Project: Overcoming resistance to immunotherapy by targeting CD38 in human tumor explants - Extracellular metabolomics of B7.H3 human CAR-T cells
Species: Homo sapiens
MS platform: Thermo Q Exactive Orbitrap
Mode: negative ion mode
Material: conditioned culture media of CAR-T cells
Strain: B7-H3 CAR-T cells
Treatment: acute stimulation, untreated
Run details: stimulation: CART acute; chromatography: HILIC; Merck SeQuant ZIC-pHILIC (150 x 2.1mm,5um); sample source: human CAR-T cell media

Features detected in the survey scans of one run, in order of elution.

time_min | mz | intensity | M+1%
3.72 | 243.050 | 6.2e5 | -
3.72 | 149.047 | 5.9e5 | -
3.72 | 162.960 | 5.9e5 | -
3.72 | 126.056 | 5.7e5 | -
3.72 | 175.062 | 5.5e5 | -
3.72 | 118.041 | 5.5e5 | -
3.72 | 136.059 | 5.1e5 | -
3.72 | 136.051 | 4.8e5 | -
3.72 | 194.939 | 4.6e5 | -
3.72 | 130.041 | 4.3e5 | -
3.72 | 198.078 | 4.3e5 | -
3.72 | 189.078 | 4.3e5 | -
3.72 | 255.098 | 4.3e5 | -
3.72 | 350.017 | 3.5e5 | -
3.72 | 165.055 | 3.5e5 | -
3.72 | 173.957 | 3.4e5 | -
3.72 | 122.061 | 3.3e5 | -
3.72 | 190.048 | 3.1e5 | -
3.74 | 204.033 | 1.8e6 | -
3.74 | 124.004 | 5.2e5 | -
3.74 | 221.030 | 3.8e5 | -
3.75 | 177.022 | 1.3e6 | -
3.75 | 345.126 | 4.5e5 | 20
3.77 | 227.997 | 2.6e6 | 10
3.77 | 248.997 | 6.5e5 | -
3.77 | 115.003 | 6.5e5 | -
3.77 | 73.029 | 5.9e5 | -
3.77 | 247.045 | 4.9e5 | -
3.79 | 111.008 | 2.7e6 | 6
3.79 | 101.024 | 2.4e6 | 5
3.79 | 166.051 | 1.7e6 | 9
3.79 | 203.002 | 1.2e6 | 8
3.79 | 359.042 | 3.1e5 | -
3.81 | 158.028 | 3.1e5 | -
3.83 | 154.014 | 2.0e6 | 6
3.85 | 133.991 | 6.1e5 | -
3.87 | 357.101 | 2.1e6 | 19
3.87 | 99.009 | 1.9e6 | -
3.87 | 182.046 | 1.0e6 | 10
3.89 | 194.049 | 5.5e5 | -
3.89 | 128.017 | 3.7e5 | -
3.91 | 76.970 | 1.7e6 | -
3.91 | 185.009 | 7.9e5 | -
3.91 | 125.035 | 7.2e5 | -
3.91 | 218.067 | 6.8e5 | -
3.91 | 164.035 | 3.6e5 | -
3.91 | 82.041 | 3.5e5 | -
3.91 | 204.051 | 3.3e5 | -
3.93 | 136.040 | 5.9e5 | -
3.93 | 188.092 | 3.8e5 | -
3.93 | 252.087 | 3.5e5 | -
3.93 | 198.991 | 3.1e5 | -
3.95 | 180.030 | 8.5e5 | 13
3.97 | 145.052 | 2.3e6 | -
3.97 | 132.057 | 2.0e6 | -
3.97 | 154.947 | 1.9e6 | -
3.97 | 131.036 | 1.7e6 | -
3.97 | 121.052 | 1.7e6 | -
3.97 | 109.040 | 1.5e6 | -
3.97 | 163.062 | 1.5e6 | -
3.97 | 370.869 | 1.3e6 | -
3.97 | 148.051 | 1.3e6 | -
3.97 | 310.902 | 1.3e6 | -
3.97 | 122.036 | 1.2e6 | -
3.97 | 171.067 | 1.2e6 | -
3.97 | 292.891 | 1.1e6 | -
3.97 | 133.052 | 1.1e6 | -
3.97 | 134.036 | 9.9e5 | -
3.97 | 175.062 | 9.9e5 | -
3.97 | 136.051 | 9.8e5 | -
3.97 | 157.052 | 9.4e5 | -
3.97 | 118.041 | 8.7e5 | -
3.97 | 137.035 | 8.0e5 | -
3.97 | 108.020 | 7.2e5 | -
3.97 | 186.078 | 6.5e5 | -
3.97 | 130.041 | 6.2e5 | -
3.97 | 189.078 | 6.2e5 | -
3.97 | 194.940 | 6.0e5 | -
3.97 | 119.025 | 5.7e5 | -
3.97 | 150.067 | 5.6e5 | -
3.97 | 198.078 | 5.0e5 | -
3.97 | 173.957 | 5.0e5 | -
3.97 | 216.089 | 4.4e5 | -
3.97 | 232.119 | 4.4e5 | -
3.97 | 166.062 | 4.2e5 | -
3.97 | 178.062 | 4.1e5 | -
3.97 | 212.056 | 4.0e5 | -
3.97 | 150.031 | 3.9e5 | -
3.97 | 110.036 | 3.9e5 | -
3.97 | 146.072 | 3.9e5 | -
3.97 | 95.025 | 3.8e5 | -
3.97 | 210.078 | 3.6e5 | -
3.97 | 190.073 | 3.3e5 | -
3.97 | 174.067 | 3.3e5 | -
3.97 | 200.094 | 3.3e5 | -
3.97 | 174.954 | 3.3e5 | -
3.97 | 228.088 | 3.2e5 | -
3.97 | 135.067 | 3.1e5 | -
3.97 | 174.077 | 3.1e5 | -
3.97 | 243.099 | 3.0e5 | -
3.97 | 108.056 | 2.9e5 | -
3.99 | 333.091 | 2.0e6 | 19
4.01 | 589.161 | 1.0e6 | 35
4.01 | 192.033 | 6.6e5 | -
4.01 | 177.078 | 5.9e5 | -
4.01 | 164.046 | 4.0e5 | -
4.01 | 196.025 | 3.9e5 | -
4.01 | 277.056 | 3.1e5 | -
4.02 | 295.039 | 3.0e5 | -
4.02 | 241.046 | 2.9e5 | -
4.04 | 127.003 | 2.0e6 | -
4.04 | 429.027 | 3.2e5 | -
4.06 | 232.924 | 3.1e6 | -
4.06 | 124.059 | 2.9e6 | 4
4.06 | 132.056 | 2.3e6 | -
4.06 | 145.052 | 2.1e6 | 8
4.06 | 131.036 | 1.6e6 | -
4.06 | 154.947 | 1.6e6 | -
4.06 | 148.051 | 1.5e6 | -
4.06 | 121.052 | 1.4e6 | -
4.06 | 163.062 | 1.3e6 | -
4.06 | 134.036 | 1.2e6 | -
4.06 | 157.077 | 1.2e6 | -
4.06 | 118.041 | 1.2e6 | -
4.06 | 133.040 | 1.1e6 | -
4.06 | 122.036 | 1.1e6 | -
4.06 | 133.052 | 9.9e5 | -
4.06 | 157.052 | 9.7e5 | -
4.06 | 136.051 | 8.7e5 | -
4.06 | 175.062 | 8.3e5 | -
4.06 | 479.196 | 7.4e5 | -
4.06 | 159.067 | 7.3e5 | -
4.06 | 119.025 | 7.2e5 | -
4.06 | 130.041 | 6.7e5 | -
4.06 | 187.062 | 6.5e5 | -
4.06 | 189.078 | 6.5e5 | -
4.06 | 120.056 | 6.2e5 | -
4.06 | 162.067 | 6.1e5 | -
4.06 | 225.088 | 5.8e5 | -
4.06 | 355.074 | 5.7e5 | -
4.06 | 160.051 | 5.7e5 | -
4.06 | 172.062 | 5.7e5 | -
4.06 | 105.046 | 5.6e5 | -
4.06 | 147.067 | 5.5e5 | -
4.06 | 216.088 | 5.3e5 | -
4.06 | 214.073 | 5.2e5 | -
4.06 | 122.044 | 5.2e5 | -
4.06 | 167.046 | 5.1e5 | -
4.06 | 258.061 | 4.7e5 | -
4.06 | 201.078 | 4.4e5 | -
4.06 | 166.062 | 4.4e5 | -
4.06 | 124.051 | 4.2e5 | -
4.06 | 174.067 | 4.0e5 | -
4.06 | 144.056 | 3.9e5 | -
4.06 | 152.046 | 3.8e5 | -
4.06 | 173.083 | 3.8e5 | -
4.06 | 146.036 | 3.7e5 | -
4.06 | 176.046 | 3.7e5 | -
4.06 | 200.057 | 3.5e5 | -
4.06 | 122.048 | 3.4e5 | -
4.06 | 123.020 | 3.3e5 | -
4.06 | 162.031 | 3.0e5 | -
4.06 | 213.088 | 3.0e5 | -
4.06 | 195.114 | 2.9e5 | -
4.10 | 212.002 | 2.0e6 | 9
4.10 | 169.062 | 1.2e6 | -
4.10 | 437.013 | 4.0e5 | -
4.10 | 533.112 | 4.0e5 | 27
4.10 | 93.046 | 3.5e5 | -
4.12 | 245.030 | 2.7e6 | 11
4.12 | 249.062 | 2.5e6 | 11
4.12 | 127.003 | 2.0e6 | -
4.12 | 230.066 | 1.7e6 | 9
4.12 | 247.033 | 8.3e5 | -
4.12 | 152.035 | 5.3e5 | -
4.12 | 135.031 | 4.1e5 | -
4.12 | 108.033 | 3.5e5 | -
4.12 | 486.136 | 3.2e5 | -
4.14 | 158.045 | 6.9e5 | -
4.14 | 186.040 | 6.7e5 | -
4.14 | 222.077 | 5.2e5 | -
4.16 | 354.987 | 4.1e5 | -
4.18 | 256.093 | 3.3e5 | -
4.20 | 117.034 | 1.9e6 | -
4.20 | 181.995 | 5.3e5 | -
4.22 | 161.045 | 6.9e5 | -
4.26 | 111.008 | 3.0e6 | 6
4.26 | 95.980 | 1.1e6 | -
4.26 | 257.030 | 6.4e5 | -
4.26 | 80.012 | 4.9e5 | -
4.26 | 291.089 | 4.8e5 | -
4.26 | 311.040 | 4.1e5 | -
4.27 | 394.965 | 1.2e6 | -
4.27 | 242.012 | 1.1e6 | 14
4.27 | 132.056 | 4.3e5 | -
4.27 | 609.178 | 4.2e5 | -
4.29 | 134.061 | 2.3e6 | -
4.29 | 154.998 | 1.6e6 | 7
4.29 | 103.003 | 1.1e6 | -
4.29 | 389.091 | 1.0e6 | 22
4.31 | 75.009 | 2.0e6 | -
4.31 | 153.990 | 6.6e5 | -
4.31 | 241.035 | 4.9e5 | -
4.31 | 685.203 | 4.9e5 | 38
4.31 | 198.040 | 4.1e5 | -
4.31 | 297.084 | 3.2e5 | -
4.31 | 629.155 | 2.9e5 | -
4.33 | 285.024 | 1.1e6 | 18
4.33 | 463.117 | 9.1e5 | -
4.33 | 158.082 | 3.1e5 | -
4.35 | 141.067 | 2.0e6 | 10
4.35 | 608.174 | 1.8e6 | -
4.35 | 154.947 | 7.9e5 | -
4.35 | 232.924 | 7.8e5 | -
4.35 | 474.172 | 7.0e5 | 22
4.35 | 395.065 | 4.1e5 | -
4.35 | 184.061 | 3.5e5 | -
4.37 | 131.071 | 3.4e5 | -
4.39 | 215.056 | 4.0e5 | -
4.39 | 96.009 | 3.0e5 | -
4.41 | 438.134 | 6.3e5 | -
4.41 | 345.065 | 5.4e5 | -
4.41 | 160.061 | 3.6e5 | -
4.41 | 360.156 | 3.5e5 | -
4.41 | 132.012 | 3.3e5 | -
4.41 | 289.111 | 2.8e5 | -
4.43 | 172.061 | 4.4e5 | -
4.43 | 124.040 | 3.9e5 | -
4.45 | 277.017 | 1.3e6 | 15
4.45 | 329.094 | 1.1e6 | 17
4.45 | 408.105 | 5.8e5 | 28
4.45 | 351.076 | 3.1e5 | -
4.47 | 288.108 | 2.1e6 | -
4.47 | 353.049 | 1.8e6 | -
4.47 | 435.134 | 2.9e5 | -
4.49 | 137.072 | 2.9e6 | 9
4.49 | 219.106 | 2.4e6 | -
4.49 | 230.132 | 6.4e5 | -
4.49 | 296.100 | 5.4e5 | -
4.49 | 164.035 | 3.5e5 | -
4.49 | 88.012 | 3.5e5 | -
4.49 | 455.074 | 3.3e5 | -
4.49 | 218.563 | 3.3e5 | -
4.49 | 86.025 | 3.0e5 | -
4.50 | 706.214 | 3.3e5 | -
4.52 | 188.062 | 5.8e5 | -
4.52 | 240.085 | 4.0e5 | -
4.54 | 543.109 | 1.1e6 | -
4.54 | 143.976 | 5.5e5 | -
4.54 | 118.038 | 4.9e5 | -
4.54 | 389.058 | 4.4e5 | -
4.54 | 155.082 | 4.2e5 | -
4.54 | 263.098 | 3.7e5 | -
4.54 | 158.061 | 3.1e5 | -
4.54 | 479.160 | 2.9e5 | -
4.56 | 144.103 | 6.9e5 | -
4.56 | 211.024 | 5.2e5 | -
4.56 | 465.181 | 2.8e5 | -
4.58 | 132.056 | 7.3e5 | -
4.58 | 145.052 | 6.8e5 | -
4.58 | 163.062 | 5.9e5 | -
4.58 | 157.087 | 4.9e5 | -
4.58 | 171.067 | 4.9e5 | -
4.58 | 164.058 | 4.2e5 | -
4.58 | 219.051 | 3.8e5 | -
4.58 | 177.040 | 3.4e5 | -
4.60 | 327.128 | 7.5e5 | 20
4.62 | 509.077 | 1.3e6 | -
4.62 | 215.067 | 4.3e5 | -
4.64 | 243.051 | 2.0e6 | 13
4.64 | 169.014 | 6.7e5 | -
4.64 | 113.048 | 4.8e5 | -
4.64 | 135.030 | 3.2e5 | -
4.66 | 85.029 | 1.2e6 | -
4.66 | 115.070 | 1.2e6 | -
4.66 | 236.092 | 1.1e6 | -
4.66 | 145.014 | 1.0e6 | -
4.66 | 399.023 | 6.8e5 | 24
4.66 | 99.009 | 6.7e5 | -
4.66 | 391.014 | 4.2e5 | -
4.66 | 183.029 | 3.8e5 | -
4.66 | 309.022 | 3.4e5 | -
4.68 | 227.019 | 9.3e5 | -
4.68 | 151.003 | 7.0e5 | -
4.68 | 443.064 | 3.7e5 | -
4.68 | 218.054 | 2.9e5 | -
4.68 | 333.063 | 2.9e5 | -
4.70 | 640.154 | 2.4e6 | 26
4.70 | 117.019 | 1.1e6 | -
4.70 | 115.003 | 9.7e5 | -
4.70 | 477.051 | 6.3e5 | -
4.70 | 499.138 | 4.6e5 | -
4.70 | 269.030 | 4.3e5 | -
4.70 | 510.081 | 3.0e5 | -
4.70 | 240.051 | 3.0e5 | -
4.72 | 111.020 | 1.9e6 | -
4.72 | 315.035 | 4.8e5 | -
4.73 | 210.040 | 7.1e5 | -
4.73 | 103.999 | 3.8e5 | -
4.75 | 117.055 | 7.4e5 | -
4.75 | 225.040 | 3.3e5 | -
4.77 | 110.975 | 2.9e6 | -
4.77 | 221.030 | 8.3e5 | -
4.77 | 258.076 | 7.6e5 | -
4.77 | 323.106 | 7.4e5 | -
4.77 | 165.040 | 7.3e5 | -
4.77 | 463.084 | 6.5e5 | 26
4.77 | 628.182 | 4.9e5 | -
4.77 | 214.087 | 3.7e5 | -
4.77 | 146.082 | 3.2e5 | -
4.77 | 174.056 | 2.9e5 | -
4.79 | 132.056 | 2.5e6 | -
4.79 | 145.052 | 1.8e6 | -
4.79 | 353.049 | 1.8e6 | -
4.79 | 171.067 | 1.6e6 | -
4.79 | 121.052 | 1.5e6 | -
4.79 | 221.066 | 1.3e6 | 14
4.79 | 163.062 | 1.2e6 | -
4.79 | 148.051 | 1.2e6 | -
4.79 | 131.036 | 1.1e6 | -
4.79 | 157.052 | 1.0e6 | -
4.79 | 118.041 | 9.7e5 | -
4.79 | 175.062 | 8.4e5 | -
4.79 | 159.067 | 8.4e5 | -
4.79 | 192.048 | 8.0e5 | -
4.79 | 186.078 | 7.6e5 | -
4.79 | 573.139 | 7.3e5 | 35
4.79 | 305.096 | 7.3e5 | -
4.79 | 198.078 | 7.3e5 | -
4.79 | 133.051 | 7.3e5 | -
4.79 | 147.067 | 7.3e5 | -
4.79 | 725.195 | 6.8e5 | -
4.79 | 122.036 | 6.5e5 | -
4.79 | 120.056 | 6.5e5 | -
4.79 | 202.072 | 6.1e5 | -
4.79 | 312.108 | 5.9e5 | -
4.79 | 244.083 | 5.8e5 | -
4.79 | 162.067 | 5.5e5 | -
4.79 | 233.092 | 5.2e5 | -
4.79 | 244.099 | 5.1e5 | -
4.79 | 136.051 | 5.0e5 | -
4.79 | 225.088 | 4.8e5 | -
4.79 | 214.072 | 4.6e5 | -
4.79 | 150.067 | 4.3e5 | -
4.79 | 76.779 | 4.0e5 | -
4.79 | 154.062 | 3.8e5 | -
4.79 | 173.082 | 3.6e5 | -
4.79 | 370.868 | 3.2e5 | -
4.81 | 570.213 | 1.0e6 | -
4.81 | 189.004 | 8.9e5 | -
4.81 | 277.056 | 3.3e5 | -
4.81 | 281.150 | 2.9e5 | -
4.83 | 164.063 | 7.4e5 | -
4.83 | 322.077 | 6.6e5 | -
4.83 | 307.088 | 5.6e5 | -
4.83 | 164.083 | 4.5e5 | -
4.83 | 279.038 | 4.0e5 | -
4.83 | 281.098 | 3.2e5 | -
4.83 | 145.070 | 3.0e5 | -
4.85 | 173.045 | 1.8e6 | -
4.85 | 307.097 | 1.0e6 | -
4.85 | 541.112 | 8.9e5 | -
4.85 | 478.066 | 8.0e5 | -
4.85 | 171.030 | 7.8e5 | -
4.85 | 125.024 | 7.8e5 | -
4.87 | 101.024 | 2.1e6 | -
4.87 | 173.095 | 1.7e6 | -
4.87 | 232.924 | 8.0e5 | -
4.87 | 195.049 | 4.3e5 | -
4.87 | 312.094 | 4.2e5 | -
4.87 | 153.019 | 4.1e5 | -
4.87 | 394.116 | 4.0e5 | -
4.87 | 170.996 | 3.7e5 | -
4.87 | 351.132 | 3.3e5 | -
4.87 | 465.099 | 3.3e5 | -
4.87 | 153.030 | 3.0e5 | -
4.87 | 462.172 | 3.0e5 | -
4.89 | 454.065 | 1.4e6 | -
4.89 | 408.141 | 1.2e6 | 28
4.89 | 204.064 | 1.0e6 | -
4.89 | 265.074 | 8.8e5 | -
4.89 | 165.069 | 8.7e5 | -
4.89 | 546.154 | 7.3e5 | 38
4.89 | 192.066 | 6.9e5 | -
4.89 | 217.035 | 6.3e5 | -
4.89 | 83.014 | 4.3e5 | -
4.89 | 350.036 | 3.6e5 | -
4.89 | 345.063 | 2.8e5 | -
4.91 | 144.066 | 3.1e6 | -
4.91 | 307.093 | 1.4e6 | -
4.91 | 265.043 | 9.6e5 | -
4.91 | 167.021 | 8.6e5 | -
4.91 | 306.058 | 5.2e5 | -
4.91 | 451.027 | 5.0e5 | -
4.91 | 659.222 | 3.0e5 | -
4.93 | 164.064 | 1.8e6 | -
4.93 | 164.077 | 1.0e6 | -
4.93 | 156.075 | 5.8e5 | -
4.93 | 258.007 | 5.2e5 | -
4.93 | 141.019 | 5.0e5 | -
